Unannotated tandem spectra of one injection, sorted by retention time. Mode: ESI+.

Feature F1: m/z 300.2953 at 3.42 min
283.177 / 100; 283.168 / 95; 283.182 / 72;
283.189 / 28; 300.293 / 28; 133.086 / 17;
177.107 / 11; 239.144 / 11; 240.990 / 11;
283.279 / 11

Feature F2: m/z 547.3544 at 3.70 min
547.362 / 100; 547.352 / 62; 524.351 / 9;
341.987 / 5; 342.296 / 5; 376.811 / 5;
426.955 / 5; 429.179 / 5; 432.752 / 5;
484.120 / 5; 487.140 / 5; 488.260 / 5;
506.094 / 5; 518.730 / 5

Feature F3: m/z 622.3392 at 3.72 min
622.348 / 100; 622.337 / 79; 59.066 / 4;
265.161 / 4; 534.918 / 4; 537.156 / 4;
539.894 / 4; 544.153 / 4; 546.311 / 4

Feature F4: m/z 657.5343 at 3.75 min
657.532 / 100; 657.540 / 42; 337.269 / 5;
361.171 / 5; 493.858 / 5; 595.924 / 5;
599.264 / 5; 600.319 / 5; 613.774 / 5;
614.040 / 5; 626.588 / 5; 626.797 / 5;
626.899 / 5; 627.027 / 5; 628.322 / 5;
628.804 / 5

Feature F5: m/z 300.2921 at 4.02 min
283.180 / 100; 283.173 / 90; 283.168 / 63;
283.190 / 21; 300.293 / 21; 133.084 / 16;
300.288 / 16; 177.115 / 10; 283.297 / 5;
284.158 / 5; 288.118 / 5; 293.095 / 5;
296.286 / 5

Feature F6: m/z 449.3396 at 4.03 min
449.341 / 100; 59.063 / 35; 59.070 / 18;
59.080 / 6; 83.088 / 6; 88.116 / 6;
124.020 / 6; 149.018 / 6; 172.109 / 6;
223.072 / 6; 229.103 / 6; 238.162 / 6;
301.111 / 6; 308.169 / 6; 366.216 / 6

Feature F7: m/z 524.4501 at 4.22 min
524.448 / 100; 524.454 / 83; 507.404 / 23;
507.417 / 23; 506.357 / 11

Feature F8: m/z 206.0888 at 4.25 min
150.025 / 100; 150.029 / 55; 149.021 / 39;
149.025 / 39; 146.918 / 28; 146.912 / 22;
206.087 / 17; 149.018 / 11

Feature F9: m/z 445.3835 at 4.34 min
445.377 / 100; 59.061 / 50; 59.068 / 50;
59.072 / 14

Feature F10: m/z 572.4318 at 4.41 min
572.430 / 100; 572.437 / 62; 563.910 / 19;
510.882 / 14; 89.063 / 5

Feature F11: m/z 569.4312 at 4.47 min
569.423 / 100; 569.429 / 79; 569.436 / 64;
477.366 / 10; 187.141 / 5; 552.311 / 5;
552.438 / 5

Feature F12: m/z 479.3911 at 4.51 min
479.388 / 100; 479.394 / 71; 88.113 / 52;
88.109 / 29; 89.116 / 9; 59.063 / 5;
155.102 / 5; 228.994 / 5; 231.115 / 5;
309.191 / 5; 313.882 / 5; 335.706 / 5;
372.095 / 5

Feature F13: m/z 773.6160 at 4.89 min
773.620 / 100; 773.612 / 85; 429.220 / 7

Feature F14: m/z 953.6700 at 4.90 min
953.657 / 100; 953.675 / 100; 953.683 / 91;
849.874 / 9; 950.727 / 9; 369.364 / 4

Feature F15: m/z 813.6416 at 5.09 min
813.646 / 100; 545.364 / 5; 631.894 / 5;
731.576 / 5; 738.386 / 5; 751.025 / 5;
751.718 / 5; 751.850 / 5; 752.055 / 5;
752.404 / 5

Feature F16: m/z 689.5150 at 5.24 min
689.519 / 100; 392.289 / 6

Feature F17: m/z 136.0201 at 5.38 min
136.020 / 100; 136.017 / 50; 136.023 / 45;
73.068 / 5; 76.032 / 5; 76.929 / 5;
88.027 / 5; 91.057 / 5; 92.053 / 5;
95.048 / 5; 106.070 / 5; 106.895 / 5;
108.077 / 5; 108.091 / 5; 109.009 / 5;
118.066 / 5; 119.080 / 5; 134.081 / 5

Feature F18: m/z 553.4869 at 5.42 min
553.485 / 100; 553.479 / 52; 536.466 / 29;
536.450 / 19; 59.061 / 5

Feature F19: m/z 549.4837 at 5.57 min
549.489 / 100; 549.483 / 67; 540.915 / 28;
489.257 / 17; 540.892 / 17

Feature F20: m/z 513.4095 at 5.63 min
513.405 / 100; 513.415 / 88; 496.383 / 11;
505.382 / 11; 59.068 / 6; 451.893 / 6;
453.911 / 6; 462.321 / 6; 491.428 / 6;
496.348 / 6; 503.814 / 6

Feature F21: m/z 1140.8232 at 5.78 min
1140.819 / 100; 1140.828 / 56; 1140.838 / 56;
1036.840 / 11; 801.946 / 5; 1117.357 / 5;
1118.779 / 5; 1121.219 / 5; 1122.690 / 5;
1125.533 / 5; 1130.938 / 5; 1137.204 / 5;
1137.266 / 5

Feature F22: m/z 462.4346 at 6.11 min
445.128 / 100; 445.116 / 95; 445.104 / 50;
429.086 / 28; 429.101 / 28; 341.027 / 17;
59.069 / 11; 341.011 / 11

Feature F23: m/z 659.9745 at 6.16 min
659.984 / 100; 659.969 / 60; 659.977 / 60;
615.949 / 10; 85.108 / 5

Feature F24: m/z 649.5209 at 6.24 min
649.520 / 100; 649.527 / 60; 184.073 / 10;
185.077 / 10; 464.299 / 10; 606.165 / 10;
632.468 / 10; 59.065 / 5

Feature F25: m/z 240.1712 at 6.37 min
240.168 / 100; 127.084 / 80; 115.013 / 39;
198.089 / 39; 82.026 / 20

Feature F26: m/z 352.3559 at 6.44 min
352.357 / 100; 74.096 / 25; 59.061 / 5;
251.140 / 5; 266.154 / 5

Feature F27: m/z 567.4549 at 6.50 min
567.463 / 100; 567.449 / 79; 567.456 / 61;
349.245 / 9; 549.394 / 9; 74.064 / 4

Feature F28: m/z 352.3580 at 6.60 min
352.359 / 100; 74.097 / 25; 74.105 / 12;
59.066 / 6

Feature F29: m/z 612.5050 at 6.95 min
612.501 / 100; 612.508 / 61; 357.061 / 11;
595.469 / 11

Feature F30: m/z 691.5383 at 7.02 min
691.529 / 100; 691.536 / 91; 413.272 / 25;
301.143 / 16; 59.065 / 8; 599.213 / 8;
616.262 / 8; 628.936 / 8; 629.772 / 8;
629.907 / 8; 633.355 / 8

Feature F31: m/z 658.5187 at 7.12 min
658.527 / 100; 497.372 / 44; 497.385 / 44;
497.379 / 32; 497.366 / 22; 641.481 / 11;
59.060 / 5

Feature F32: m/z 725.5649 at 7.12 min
725.563 / 100; 725.574 / 61; 157.800 / 5

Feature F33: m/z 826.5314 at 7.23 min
826.534 / 100; 826.526 / 72; 826.542 / 55;
536.135 / 5; 767.427 / 5; 773.542 / 5

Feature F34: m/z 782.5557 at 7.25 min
782.555 / 100; 782.563 / 63; 738.775 / 8;
184.073 / 4

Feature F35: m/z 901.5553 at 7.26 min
901.556 / 100; 901.564 / 78; 901.547 / 62;
624.501 / 55; 884.524 / 55; 624.494 / 38;
624.515 / 38; 884.532 / 38; 884.549 / 33;
884.557 / 33

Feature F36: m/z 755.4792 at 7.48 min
755.471 / 100; 755.486 / 100; 118.098 / 10

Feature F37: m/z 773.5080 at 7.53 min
773.511 / 100; 773.503 / 94; 773.519 / 86;
743.468 / 20

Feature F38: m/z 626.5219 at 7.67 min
626.523 / 100; 626.530 / 78; 609.509 / 9;
184.983 / 4; 221.080 / 4; 235.157 / 4;
247.129 / 4; 340.294 / 4; 352.997 / 4;
355.076 / 4; 371.118 / 4; 409.267 / 4;
412.983 / 4; 443.149 / 4; 538.888 / 4

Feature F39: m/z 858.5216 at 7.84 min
858.510 / 100; 858.522 / 56; 858.530 / 50;
827.648 / 11

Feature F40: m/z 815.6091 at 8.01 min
815.614 / 100; 815.602 / 82; 757.564 / 55;
757.556 / 53; 757.571 / 53; 757.548 / 52;
757.517 / 27; 757.529 / 27

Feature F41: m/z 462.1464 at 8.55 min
462.147 / 100; 462.141 / 96; 445.122 / 79;
445.116 / 75; 445.110 / 58; 429.082 / 46;
429.091 / 41; 445.104 / 33; 429.097 / 25;
341.013 / 21; 341.003 / 13

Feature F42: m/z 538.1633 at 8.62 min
538.158 / 100; 538.171 / 76; 505.109 / 16;
521.133 / 16; 281.053 / 12; 521.123 / 12;
505.083 / 8; 521.098 / 8; 54.987 / 4

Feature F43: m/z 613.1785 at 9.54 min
613.185 / 100; 613.171 / 72; 221.078 / 5;
261.136 / 5; 270.284 / 5; 281.060 / 5;
355.061 / 5; 356.063 / 5; 358.063 / 5;
372.242 / 5; 497.371 / 5

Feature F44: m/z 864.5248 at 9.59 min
864.538 / 100; 864.525 / 95; 820.516 / 19;
820.536 / 19; 820.545 / 19; 820.573 / 19;
806.577 / 14

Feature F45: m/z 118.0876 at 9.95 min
118.085 / 100; 86.098 / 27; 86.103 / 23;
58.066 / 14; 72.082 / 9; 86.094 / 9;
101.122 / 9; 55.998 / 4

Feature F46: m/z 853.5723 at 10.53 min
853.576 / 100; 853.568 / 69; 853.560 / 58;
795.603 / 31; 795.619 / 31

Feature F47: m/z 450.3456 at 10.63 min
450.341 / 100; 450.347 / 61; 59.060 / 22;
59.066 / 22; 59.074 / 11; 59.089 / 5;
60.063 / 5; 60.068 / 5; 88.116 / 5;
368.197 / 5; 390.253 / 5; 432.067 / 5;
433.334 / 5

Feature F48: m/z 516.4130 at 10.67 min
516.409 / 100; 516.416 / 83; 143.016 / 22;
329.212 / 17; 329.227 / 17; 330.220 / 17;
144.018 / 11; 329.196 / 11; 330.205 / 11;
348.221 / 11

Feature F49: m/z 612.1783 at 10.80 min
612.174 / 100; 612.181 / 48; 597.984 / 10;
357.074 / 9

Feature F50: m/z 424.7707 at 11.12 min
424.776 / 100; 424.770 / 45; 343.190 / 27;
343.203 / 23; 343.198 / 18; 128.114 / 4

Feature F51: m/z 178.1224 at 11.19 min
178.122 / 100; 178.126 / 84; 119.048 / 19;
91.054 / 5; 55.059 / 3; 58.067 / 3;
95.032 / 3; 100.948 / 3; 101.067 / 3;
102.068 / 3; 115.986 / 3; 117.957 / 3;
119.040 / 3

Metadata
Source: Homo sapiens
Preparation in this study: Plasma lipid extraction; UPLC (ACQUITY H-Class) coupled to TripleTOF 5600 mass spectrometer.
Material: plasma
Study: Comparable plasma lipid changes in patients with high-grade cervical intraepithelial neoplasia and patients with cervical cancer
